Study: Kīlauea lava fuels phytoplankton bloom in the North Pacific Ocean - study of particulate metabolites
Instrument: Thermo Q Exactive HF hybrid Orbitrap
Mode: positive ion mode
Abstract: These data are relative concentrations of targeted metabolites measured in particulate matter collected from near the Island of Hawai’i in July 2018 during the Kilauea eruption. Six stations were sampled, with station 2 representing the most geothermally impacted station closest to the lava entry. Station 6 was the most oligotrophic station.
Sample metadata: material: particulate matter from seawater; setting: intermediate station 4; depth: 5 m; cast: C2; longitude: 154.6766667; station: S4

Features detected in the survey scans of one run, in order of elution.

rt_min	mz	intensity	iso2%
0.71	526.774	7.7e5	-
0.71	290.866	7.7e5	-
0.71	388.862	7.4e5	-
0.71	448.818	7.1e5	-
0.71	564.735	6.1e5	-
0.71	232.908	5.3e5	-
0.71	234.894	4.8e5	-
0.71	124.037	4.3e5	-
0.71	406.784	4.1e5	-
0.71	250.051	4.1e5	-
0.71	185.115	3.6e5	-
0.72	165.089	4.4e5	-
0.72	288.851	3.1e5	-
0.72	148.061	6.7e5	-
0.72	136.047	5.9e5	-
0.72	290.848	4.5e5	-
0.72	348.807	3.6e5	-
0.72	650.566	2.7e5	-
0.73	123.115	8.8e5	-
0.73	193.155	8.7e5	-
0.73	193.053	8.3e5	-
0.73	116.071	7.7e5	-
0.73	252.144	7.1e5	-
0.74	129.066	5.2e5	-
0.74	321.846	3.5e5	-
0.74	153.039	3.1e5	-
0.74	514.651	2.7e5	-
0.74	278.901	7.2e5	-
0.74	176.092	6.4e5	-
0.74	112.051	5.1e5	-
0.74	336.859	5.0e5	-
0.74	121.032	4.9e5	-
0.74	702.490	4.9e5	-
0.74	704.487	4.8e5	-
0.74	700.493	4.7e5	-
0.74	642.534	4.3e5	-
0.74	293.786	4.1e5	-
0.74	356.735	3.7e5	-
0.74	454.714	3.7e5	-
0.74	252.801	3.1e5	-
0.74	588.570	3.1e5	-
0.74	351.744	3.1e5	-
0.74	668.522	3.1e5	-
0.74	516.666	3.0e5	-
0.74	482.639	3.0e5	-
0.74	304.914	3.0e5	-
0.74	279.901	2.9e5	-
0.74	175.913	2.8e5	-
0.74	338.857	2.7e5	-
0.74	646.528	2.5e5	-
0.74	512.654	2.4e5	-
0.74	452.777	1.8e5	-
0.75	160.097	8.1e5	-
0.75	224.876	8.0e5	-
0.75	190.107	6.2e5	-
0.75	456.711	5.3e5	-
0.75	530.611	5.2e5	-
0.75	189.123	5.1e5	-
0.75	338.778	4.6e5	-
0.75	644.531	4.5e5	-
0.75	484.636	4.4e5	-
0.75	394.818	4.3e5	-
0.75	414.694	4.2e5	-
0.75	426.677	4.2e5	-
0.75	582.578	4.1e5	-
0.75	233.872	3.8e5	-
0.75	396.815	3.8e5	-
0.75	542.594	3.6e5	-
0.75	271.919	3.6e5	-
0.75	114.078	3.5e5	-
0.75	522.623	3.5e5	-
0.75	398.734	3.3e5	-
0.75	486.633	3.0e5	-
0.75	544.591	2.9e5	-
0.75	574.625	2.7e5	-
0.75	267.095	2.6e5	-
0.75	142.054	2.5e5	-
0.75	247.948	2.5e5	-
0.75	392.706	2.5e5	-
0.75	600.552	2.4e5	-
0.75	640.537	2.4e5	-
0.75	392.717	2.3e5	-
0.75	313.814	2.3e5	-
0.75	193.063	2.1e5	-
0.75	516.648	2.1e5	-
0.75	180.894	4.8e5	-
0.75	333.129	4.3e5	-
0.75	514.669	3.3e5	-
0.75	186.112	3.2e5	-
0.75	330.746	2.8e5	-
0.75	130.086	2.6e5	-
0.75	319.849	2.4e5	-
0.75	698.496	2.3e5	-
0.75	454.774	2.2e5	-
0.75	291.789	2.1e5	-
0.75	602.549	2.0e5	-
0.76	147.047	8.0e5	-
0.76	149.063	5.8e5	-
0.76	187.108	4.8e5	-
0.76	306.766	4.6e5	-
0.76	139.143	4.4e5	-
0.76	270.964	4.2e5	-
0.76	400.749	3.4e5	-
0.76	311.817	3.3e5	-
0.76	174.112	3.0e5	-
0.76	572.628	2.6e5	-
0.76	502.704	2.6e5	-
0.76	346.888	2.5e5	-
0.76	296.882	2.2e5	-
0.76	171.043	2.2e5	-
0.76	446.742	1.9e5	-
0.76	282.835	8.8e5	-
0.76	175.108	7.2e5	-
0.76	398.752	6.3e5	-
0.76	158.104	6.0e5	-
0.76	209.084	5.9e5	-
0.76	396.755	4.7e5	-
0.76	366.722	4.7e5	-
0.76	260.936	4.3e5	-
0.76	368.719	3.9e5	-
0.76	458.708	3.7e5	-
0.76	328.749	3.2e5	-
0.76	444.745	3.2e5	-
0.76	472.652	3.2e5	-
0.76	254.834	3.0e5	-
0.76	294.885	3.0e5	-
0.76	291.830	3.0e5	-
0.76	540.597	2.9e5	-
0.76	342.790	2.9e5	-
0.76	223.064	2.6e5	-
0.76	238.853	2.4e5	-
0.76	188.128	2.4e5	-
0.76	442.748	2.2e5	-
0.77	143.048	8.9e5	-
0.77	206.139	8.3e5	-
0.77	291.105	6.8e5	-
0.77	348.071	3.5e5	-
0.77	262.933	3.4e5	-
0.77	250.840	3.3e5	-
0.77	158.081	2.6e5	-
0.77	292.888	2.1e5	-
0.77	118.035	9.4e5	20
0.77	290.061	5.0e5	-
0.77	137.998	4.1e5	-
0.77	454.978	4.1e5	-
0.77	231.971	3.8e5	-
0.77	229.043	3.5e5	-
0.77	370.053	3.2e5	-
0.77	273.094	2.9e5	-
0.77	233.968	2.4e5	-
0.77	118.992	2.0e5	-
0.78	246.955	8.7e5	-
0.78	142.052	7.3e5	-
0.78	127.073	5.3e5	-
0.78	119.988	4.5e5	-
0.78	167.074	3.7e5	-
0.78	226.952	2.7e5	-
0.78	163.012	2.2e5	-
0.78	122.547	3.6e5	-
0.78	248.953	2.9e5	-
0.78	145.108	2.6e5	-
0.78	213.036	2.5e5	-
0.78	156.102	2.3e5	-
0.78	198.011	2.0e5	-
0.78	412.714	1.9e5	-
0.79	94.546	9.3e5	-
0.79	94.066	6.6e5	-
0.79	139.123	3.7e5	-
0.79	191.054	3.0e5	-
0.79	129.091	1.9e5	-
0.79	115.958	1.7e5	-
0.79	338.796	8.1e5	-
0.79	340.793	7.9e5	-
0.79	326.831	3.1e5	-
0.79	328.828	2.2e5	-
0.79	115.076	1.7e5	-
0.79	512.673	1.4e5	-
0.80	102.092	6.7e5	-
0.80	265.131	4.3e5	-
0.80	391.033	3.2e5	-
0.80	369.051	3.1e5	-
0.80	386.786	3.1e5	-
0.80	182.067	2.1e5	-
0.80	413.015	1.7e5	-
0.80	284.832	1.5e5	-
0.80	270.869	3.2e5	-
0.80	96.045	2.6e5	-
0.80	572.628	1.9e5	-
0.80	139.052	1.8e5	-
0.80	195.076	1.5e5	-
0.81	161.063	7.1e5	-
0.81	130.050	3.2e5	-
0.81	384.789	2.4e5	-
0.81	402.685	1.3e5	-
0.81	129.052	5.8e5	-
0.81	351.116	4.2e5	-
0.81	284.850	2.4e5	-
0.81	148.097	2.3e5	-
0.81	236.998	1.4e5	-
0.81	452.777	1.3e5	-
